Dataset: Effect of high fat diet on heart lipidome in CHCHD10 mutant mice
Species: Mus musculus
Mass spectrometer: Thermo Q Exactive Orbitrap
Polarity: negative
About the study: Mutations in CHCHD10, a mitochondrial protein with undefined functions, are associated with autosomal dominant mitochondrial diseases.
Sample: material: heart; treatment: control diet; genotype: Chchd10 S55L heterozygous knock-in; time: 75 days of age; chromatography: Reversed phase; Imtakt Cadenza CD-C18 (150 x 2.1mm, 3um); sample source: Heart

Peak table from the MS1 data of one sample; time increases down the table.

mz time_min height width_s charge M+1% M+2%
592.5276 18.80 2.4e5 14 - - -
853.6477 18.80 2.1e5 18 - - -
1466.0569 18.80 2.0e5 5 - - -
841.5772 18.80 1.7e5 8 - - -
1550.1117 18.80 1.3e5 6 - - -
473.2819 18.80 9.2e4 11 - - -
715.5145 18.80 7.7e4 8 - - -
784.5117 18.82 5.4e5 8 1 52 -
780.5544 18.82 3.8e5 5 - - -
815.5664 18.82 3.4e5 15 - - -
1434.0530 18.82 1.8e5 6 - - -
1508.0703 18.82 1.7e5 7 - - -
1468.0654 18.82 1.1e5 5 - - -
1542.0895 18.84 4.3e5 10 1 108 65
1492.0727 18.84 2.2e5 7 1 99 -
902.5128 18.84 1.8e5 5 - - -
852.5714 18.84 1.4e5 9 - - -
634.8817 18.84 1.2e5 8 - - -
1526.1135 18.86 3.2e5 16 1 93 -
896.4973 18.88 5.2e5 15 1 44 -
866.4670 18.88 2.2e5 10 - - -
215.4630 18.88 7.7e4 10 - - -
340.2027 18.88 5.0e4 18 - - -
953.6225 18.90 3.3e5 16 1 58 -
726.5380 18.90 2.4e5 6 - - -
914.4729 18.90 1.8e5 10 - - -
216.2108 18.90 1.5e5 11 - - -
215.4673 18.90 9.5e4 10 - - -
872.5765 18.92 2.1e5 13 - - -
870.5764 18.94 4.0e5 13 - - -
1238.8078 18.94 3.3e5 11 - - -
867.6309 18.94 2.6e5 10 - - -
216.2162 18.94 2.2e5 10 - - -
897.5958 18.96 2.8e5 13 - - -
877.5812 18.96 2.7e5 9 - - -
303.2327 18.96 2.4e5 9 - - -
864.5152 18.96 2.4e5 14 - - -
1366.9763 18.96 2.2e5 21 - - -
220.1548 18.96 5.4e4 9 - - -
860.5443 18.98 3.3e5 10 1 58 -
953.4743 18.98 2.4e5 13 - - -
766.9985 18.98 2.1e5 14 - - -
796.5861 18.99 5.6e5 10 1 55 30
948.5935 18.99 5.1e5 14 1 51 -
866.6246 18.99 3.2e5 16 - - -
1266.9831 18.99 2.1e5 23 - - -
871.5796 18.99 2.0e5 21 - - -
741.5261 18.99 1.5e5 11 - - -
283.2639 18.99 9.2e4 11 - - -
312.1716 18.99 6.9e4 8 - - -
1540.1324 19.01 4.2e5 8 1 95 38
771.5736 19.01 2.5e5 9 - - -
202.4273 19.01 6.6e4 6 - - -
849.5806 19.03 2.3e5 8 - - -
888.5723 19.03 1.7e5 7 - - -
214.1547 19.03 1.4e5 8 - - -
772.5939 19.05 4.0e5 10 1 46 -
986.5643 19.05 1.6e5 5 - - -
1590.1524 19.05 1.1e5 7 - - -
650.9501 19.05 5.2e4 5 - - -
898.5792 19.07 4.9e5 9 1 45 -
1233.7325 19.07 4.1e5 10 1 70 -
858.5280 19.07 2.7e5 9 - - -
820.5615 19.07 2.5e5 9 1 64 61
828.5753 19.07 1.6e5 14 - - -
690.0065 19.07 1.4e5 8 - - -
922.5814 19.07 1.4e5 7 - - -
249.9777 19.07 8.6e4 11 - - -
1584.9372 19.09 4.1e5 8 1 98 57
841.6440 19.09 2.3e5 11 - - -
1532.0686 19.09 1.9e5 7 1 100 -
225.0401 19.09 5.7e4 8 - - -
894.6206 19.11 3.0e5 9 1 53 -
827.5121 19.11 2.6e5 17 - - -
1516.1351 19.11 2.1e5 6 1 92 -
815.5998 19.11 2.0e5 5 - - -
878.5159 19.11 1.8e5 16 - - -
729.5887 19.11 1.1e5 6 - - -
805.5329 19.13 4.5e5 5 - - -
1567.1533 19.13 2.3e5 9 - - -
756.5529 19.13 2.2e5 11 1 54 -
840.5122 19.13 1.9e5 11 - - -
1280.0517 19.15 6.1e5 8 1 63 44
826.4987 19.15 5.0e5 13 - - -
1508.0629 19.15 4.9e5 9 1 105 -
872.4978 19.15 4.6e5 8 1 40 -
743.0762 19.15 3.9e5 10 1 42 -
1586.1503 19.15 3.0e5 13 1 106 -
929.6218 19.15 2.9e5 11 1 62 -
1546.1110 19.15 2.1e5 5 - - -
279.2327 19.15 1.4e5 5 - - -
842.6441 19.15 1.2e5 5 - - -
572.4825 19.17 5.3e5 13 1 53 36
650.4989 19.17 4.5e5 9 1 34 -
1540.0733 19.19 4.8e5 9 1 85 -
742.0190 19.19 2.8e5 13 - - -
536.5031 19.19 2.6e5 9 - - -
775.1211 19.19 1.8e5 8 - - -
726.5143 19.19 1.0e5 8 - - -
235.8666 19.19 7.9e4 11 - - -
1548.0962 19.20 3.2e5 9 1 103 -
1463.1260 19.20 2.8e5 9 1 24 -
741.9958 19.20 2.5e5 7 - - -
1588.1583 19.20 2.2e5 5 - - -
773.9647 19.20 1.9e5 9 - - -
1558.9186 19.20 1.9e5 10 1 113 37
567.5102 19.20 1.6e5 9 - - -
633.8843 19.20 7.4e4 18 - - -
235.8720 19.20 6.8e4 10 - - -
837.5389 19.22 5.5e5 10 1 48 -
818.5327 19.22 5.3e5 11 1 55 -
1560.1374 19.22 3.8e5 10 1 101 98
1566.0861 19.22 2.8e5 9 1 104 -
1312.0553 19.22 2.7e5 6 1 83 -
929.4747 19.22 2.1e5 14 - - -
634.8811 19.22 2.1e5 23 - - -
775.1062 19.22 2.0e5 10 - - -
1572.0763 19.22 1.8e5 9 1 93 -
961.6270 19.22 1.7e5 8 1 59 -
1513.1720 19.22 1.6e5 6 1 99 -
585.5210 19.22 1.4e5 5 - - -
763.5455 19.22 1.3e5 6 - - -
210.3829 19.22 6.0e4 9 - - -
210.3873 19.22 5.8e4 9 - - -
712.5287 19.24 4.6e5 10 - - -
858.5054 19.24 2.6e5 5 - - -
1502.1080 19.24 1.9e5 11 1 103 -
1468.8893 19.24 1.7e5 8 - - -
1516.0706 19.24 1.2e5 6 - - -
890.4692 19.24 1.1e5 7 - - -
904.5036 19.26 2.9e5 10 - - -
774.6394 19.26 2.7e5 9 - - -
813.5369 19.26 2.2e5 14 - - -
754.5394 19.26 2.1e5 10 1 52 -
961.4794 19.26 1.7e5 8 - - -
740.5252 19.26 1.2e5 17 - - -
650.9511 19.26 1.1e5 13 - - -
859.5206 19.28 2.5e5 10 - - -
867.5943 19.28 2.2e5 12 - - -
829.5364 19.28 1.2e5 6 - - -
1237.8103 19.28 1.1e5 8 - - -
816.5557 19.28 7.4e4 18 - - -
814.5950 19.30 4.6e5 12 - - -
916.6030 19.30 1.5e5 13 - - -
592.5299 19.30 1.3e5 9 - - -
852.5773 19.30 1.0e5 9 1 71 -
773.5307 19.30 8.3e4 7 - - -
667.5174 19.30 8.0e4 7 - - -
602.8906 19.30 7.4e4 7 - - -
842.5781 19.30 4.9e4 6 - - -
816.6095 19.32 3.8e5 6 1 70 -
910.5230 19.32 1.3e5 6 - - -
888.5711 19.32 1.0e5 8 - - -
689.0069 19.32 6.3e4 7 - - -
598.4979 19.34 4.2e5 8 - - -
866.6290 19.34 3.6e5 10 1 58 -
872.5941 19.34 3.4e5 9 - - -
865.5793 19.34 3.3e5 16 - - -
676.5126 19.34 2.4e5 9 - - -
858.5264 19.34 1.6e5 16 - - -
861.5968 19.34 1.6e5 7 - - -
822.6051 19.34 1.5e5 8 - - -
1574.1385 19.34 1.4e5 17 1 106 -
834.5742 19.34 1.1e5 7 - - -
647.5037 19.34 1.1e5 5 - - -
570.5111 19.34 9.7e4 6 - - -
966.5713 19.34 9.0e4 7 - - -
453.2877 19.34 8.2e4 14 - - -
922.5809 19.34 7.8e4 12 - - -
899.6153 19.36 4.3e5 8 1 66 -
805.5825 19.36 4.3e5 22 - - -
924.5963 19.36 4.0e5 14 1 56 -
866.5896 19.36 3.8e5 25 - - -
1159.7184 19.36 3.4e5 14 1 64 25
912.5931 19.36 2.4e5 8 1 45 -
1209.7346 19.36 1.6e5 20 1 84 -
1357.0856 19.36 1.3e5 5 - - -
1558.0836 19.36 1.3e5 6 - - -
562.5191 19.36 1.2e5 6 - - -
630.5148 19.36 1.1e5 8 - - -
784.5845 19.36 9.7e4 9 - - -
481.3324 19.36 4.7e4 30 - - -
873.5981 19.38 4.3e5 12 1 65 19
876.5171 19.38 3.1e5 13 - - -
1592.1688 19.38 2.1e5 8 1 125 52
792.4143 19.38 1.3e5 9 - - -
1356.0841 19.38 9.0e4 5 - - -
289.0563 19.38 8.1e4 6 - - -
1560.0999 19.40 5.0e5 10 1 104 -
1265.8103 19.40 4.7e5 12 1 69 36
928.5323 19.40 2.5e5 13 - - -
850.5114 19.40 1.6e5 14 - - -
890.5332 19.40 1.6e5 10 1 58 -
236.1050 19.40 1.0e5 25 - - -
848.6203 19.40 8.9e4 8 - - -
271.0459 19.40 7.3e4 20 - - -
723.5155 19.40 6.5e4 14 - - -
979.6387 19.42 2.5e5 9 1 56 -
979.4877 19.42 1.9e5 12 - - -
791.9663 19.42 1.8e5 12 - - -
675.4959 19.42 1.2e5 7 - - -
1559.0825 19.42 1.0e5 12 - - -
701.5104 19.43 3.9e5 7 1 50 -
1578.1497 19.43 3.5e5 12 1 108 -
922.5132 19.43 2.9e5 12 1 69 -
846.5760 19.43 1.6e5 10 - - -
473.2826 19.43 1.4e5 24 - - -
940.4858 19.43 1.3e5 10 1 71 64
1513.1098 19.43 1.2e5 6 - - -
856.5423 19.43 1.1e5 10 - - -
886.5560 19.43 9.3e4 13 - - -
1547.1219 19.45 4.1e5 12 1 50 27
1538.1043 19.45 3.9e5 12 1 76 39
1584.0986 19.45 2.8e5 12 1 97 -
929.5324 19.45 1.5e5 13 - - -
747.5166 19.45 1.1e5 17 - - -
877.5312 19.47 4.2e5 12 1 44 -
325.1842 19.47 4.1e5 59 - - -
845.5491 19.47 2.2e5 20 - - -
851.5172 19.47 1.9e5 7 - - -
820.5462 19.47 1.5e5 5 - - -
769.4863 19.47 1.2e5 5 - - -
704.5240 19.47 1.2e5 9 1 69 -
906.5355 19.47 1.0e5 8 - - -
294.1788 19.47 8.0e4 13 - - -
831.5525 19.49 2.4e5 7 - - -
1281.8431 19.49 2.2e5 9 1 58 34
852.5148 19.49 2.1e5 8 - - -
853.5311 19.49 1.9e5 7 - - -
1512.1069 19.49 1.3e5 8 - - -
231.9314 19.51 2.4e5 38 - - -
890.5916 19.51 1.8e5 8 - - -
379.2681 19.51 1.8e5 26 - - -
664.3091 19.51 1.7e5 8 - - -
297.1527 19.51 1.3e5 24 - - -
1550.1148 19.51 1.2e5 9 - - -
904.5311 19.51 8.8e4 7 - - -
340.2029 19.51 7.8e4 7 - - -
816.6116 19.53 6.0e5 9 1 48 -
864.6111 19.53 3.4e5 9 1 40 -
1518.0876 19.53 1.3e5 8 1 92 -
1470.0866 19.53 1.1e5 8 1 128 -
1575.1243 19.53 9.9e4 7 - - -
1567.0897 19.53 9.2e4 5 - - -
667.5165 19.53 7.9e4 6 - - -
1520.1039 19.55 4.8e5 7 1 81 41
894.6239 19.55 4.8e5 9 1 47 -
1494.0893 19.55 3.2e5 6 1 81 46
1207.7148 19.55 1.7e5 6 1 80 -
1526.0959 19.55 1.6e5 6 - - -
736.5712 19.55 1.5e5 8 1 56 -
937.4814 19.55 1.2e5 15 - - -
1524.0971 19.55 9.8e4 7 - - -
1482.0906 19.55 9.2e4 5 - - -
632.8858 19.55 8.6e4 7 - - -
1554.1465 19.57 3.8e5 14 - - -
813.5409 19.57 3.6e5 9 1 40 -
1528.1127 19.57 3.3e5 7 1 93 -
1452.0792 19.57 3.0e5 7 1 104 60
1530.1426 19.57 3.0e5 14 1 74 -
738.5442 19.57 1.5e5 9 - - -
926.6101 19.57 1.2e5 6 - - -
880.5038 19.57 1.1e5 8 - - -
1532.1086 19.57 9.7e4 5 1 136 106
1166.9877 19.57 9.6e4 16 - - -
1512.1352 19.59 4.8e5 6 1 100 -
1462.1228 19.59 2.1e5 5 1 88 -
937.6299 19.59 1.9e5 6 - - -
1488.1375 19.61 5.3e5 9 1 128 61
1580.1631 19.61 3.8e5 29 1 82 -
962.6796 19.61 2.5e5 9 1 69 -
1478.0948 19.61 1.5e5 6 1 85 -
798.5615 19.61 1.1e5 5 - - -
870.6217 19.63 5.8e5 10 - - -
1381.8589 19.63 3.9e5 8 1 72 27
1568.1732 19.63 2.1e5 7 1 87 -
689.0056 19.63 9.5e4 7 - - -
1213.7598 19.63 8.6e4 7 - - -
225.0401 19.63 5.0e4 36 - - -
746.5737 19.65 2.1e5 8 1 71 -
903.6059 19.65 1.9e5 14 - - -
1562.1532 19.65 1.6e5 11 1 106 -
890.5614 19.65 1.6e5 10 - - -
852.6037 19.65 1.1e5 9 - - -
1555.1517 19.67 3.5e5 16 1 122 -
208.4051 19.67 3.3e5 11 - - -
831.9683 19.67 3.0e5 14 2 113 -
962.5681 19.67 2.9e5 13 - - -
773.5355 19.67 1.3e5 14 - - -
946.5841 19.67 1.1e5 11 - - -
208.6560 19.67 6.3e4 9 - - -
916.5712 19.68 3.6e5 14 1 73 34
1019.5402 19.68 1.7e5 10 - - -
834.2547 19.68 1.7e5 10 - - -
884.5753 19.68 1.6e5 15 - - -
729.5461 19.68 1.5e5 9 - - -
1491.1493 19.68 1.5e5 11 - - -
876.6336 19.68 1.4e5 10 - - -
208.2797 19.68 1.3e5 9 - - -
833.2280 19.70 2.8e5 14 1 50 -
1509.1714 19.70 2.4e5 7 1 51 -
1266.9860 19.70 1.5e5 15 - - -
1037.5874 19.70 1.3e5 13 - - -
584.5268 19.72 4.2e5 9 1 33 -
1355.8422 19.72 3.2e5 9 1 77 27
973.6889 19.72 2.2e5 14 - - -
963.5701 19.72 2.1e5 15 - - -
1023.5344 19.72 1.1e5 7 - - -
980.5319 19.72 9.1e4 13 - - -
200.9100 19.72 5.8e4 10 - - -
793.5995 19.74 4.9e5 12 - - -
676.5290 19.74 2.9e5 6 1 35 -
1562.2588 19.74 2.4e5 6 1 113 -
1483.9066 19.74 1.8e5 12 1 64 -
1532.1521 19.74 1.2e5 17 - - -
1544.1693 19.76 1.6e5 3 - - -
795.6360 19.78 2.4e5 13 - - -
866.6289 19.78 1.9e5 9 - - -
1236.7542 19.78 1.3e5 13 1 66 -
1572.9356 19.78 1.1e5 8 - - -
1535.1859 19.78 1.0e5 13 - - -
872.6156 19.80 4.8e5 13 - - -
1553.2019 19.80 3.0e5 8 1 73 33
845.6329 19.80 1.8e5 9 - - -
1482.9060 19.80 1.8e5 12 - - -
879.5467 19.80 1.3e5 12 - - -
857.5649 19.80 1.2e5 12 - - -
673.4803 19.80 8.7e4 8 - - -
1514.1532 19.82 4.2e5 9 1 87 55
923.6467 19.82 3.7e5 15 1 53 20
1590.1490 19.82 1.6e5 5 1 59 -
1537.2051 19.82 1.5e5 5 - - -
1485.1761 19.82 1.4e5 8 1 111 78
1567.1883 19.82 1.3e5 8 - - -
1527.1823 19.82 1.0e5 12 1 80 -
847.5733 19.82 1.0e5 9 - - -
746.5132 19.82 9.2e4 9 - - -
1547.1209 19.82 7.9e4 15 - - -
1579.2198 19.84 2.6e5 8 1 87 -
1511.1888 19.84 2.1e5 8 1 75 37
1522.1226 19.84 1.7e5 7 1 81 52
872.6552 19.84 1.7e5 15 1 68 -
1235.7484 19.84 1.5e5 10 - - -
862.6313 19.84 1.1e5 17 - - -
1588.2748 19.84 9.0e4 6 - - -
815.6290 19.84 7.3e4 16 - - -
769.6208 19.86 3.4e5 10 1 58 -
819.6157 19.86 3.3e5 12 - - -
930.5460 19.86 9.7e4 10 - - -
1496.1045 19.86 7.6e4 7 - - -
596.5262 19.88 4.7e5 9 1 54 -
836.5432 19.88 4.6e5 13 1 61 -
866.5912 19.88 3.6e5 14 1 40 -
842.6293 19.88 3.6e5 10 1 51 -
886.5576 19.88 2.2e5 12 1 46 -
1263.0734 19.88 1.9e5 6 1 78 33
681.5218 19.88 1.3e5 10 1 43 -
890.5666 19.88 1.1e5 13 - - -
878.5334 19.88 7.5e4 10 - - -
888.6051 19.88 7.1e4 13 - - -
631.5238 19.88 6.9e4 7 - - -
924.5983 19.88 6.9e4 9 - - -
875.7289 19.88 6.6e4 7 - - -
924.5288 19.88 6.4e4 8 - - -
1279.8261 19.90 5.8e5 9 1 76 35
535.5204 19.90 2.3e5 10 1 56 -
625.5533 19.90 1.8e5 10 - - -
613.5159 19.90 1.6e5 12 - - -
798.6029 19.90 1.5e5 10 - - -
1331.0969 19.90 1.4e5 7 1 87 -
847.6954 19.90 1.2e5 8 - - -
581.1559 19.90 9.8e4 8 - - -
675.5366 19.90 6.6e4 9 - - -
939.6076 19.90 5.8e4 14 - - -
1305.0824 19.90 5.5e4 7 - - -
586.4963 19.90 5.1e4 8 - - -
896.6393 19.91 2.5e5 10 - - -
722.6058 19.91 2.0e5 9 - - -
249.9782 19.91 1.4e5 166 - - -
796.5429 19.91 1.2e5 10 - - -
582.4816 19.91 1.1e5 8 - - -
853.5318 19.91 1.0e5 12 1 64 -
667.5646 19.91 9.8e4 7 - - -
879.5955 19.91 9.6e4 13 - - -
760.5659 19.91 8.8e4 8 - - -
713.5264 19.91 7.7e4 6 - - -
831.5551 19.91 7.6e4 10 - - -
913.6069 19.91 7.4e4 8 - - -
822.6209 19.91 7.2e4 13 - - -
581.8873 19.91 7.0e4 7 - - -
1238.7702 19.91 6.3e4 13 - - -
862.5199 19.91 6.0e4 7 - - -
784.5066 19.91 5.8e4 3 - - -
1367.9805 19.91 5.5e4 13 - - -
959.6044 19.91 5.2e4 9 - - -
695.5041 19.93 4.1e5 12 1 50 15
868.6439 19.93 2.3e5 8 - - -
714.5469 19.93 1.3e5 7 - - -
898.5806 19.93 1.2e5 10 - - -
1331.8191 19.93 1.2e5 9 1 78 -
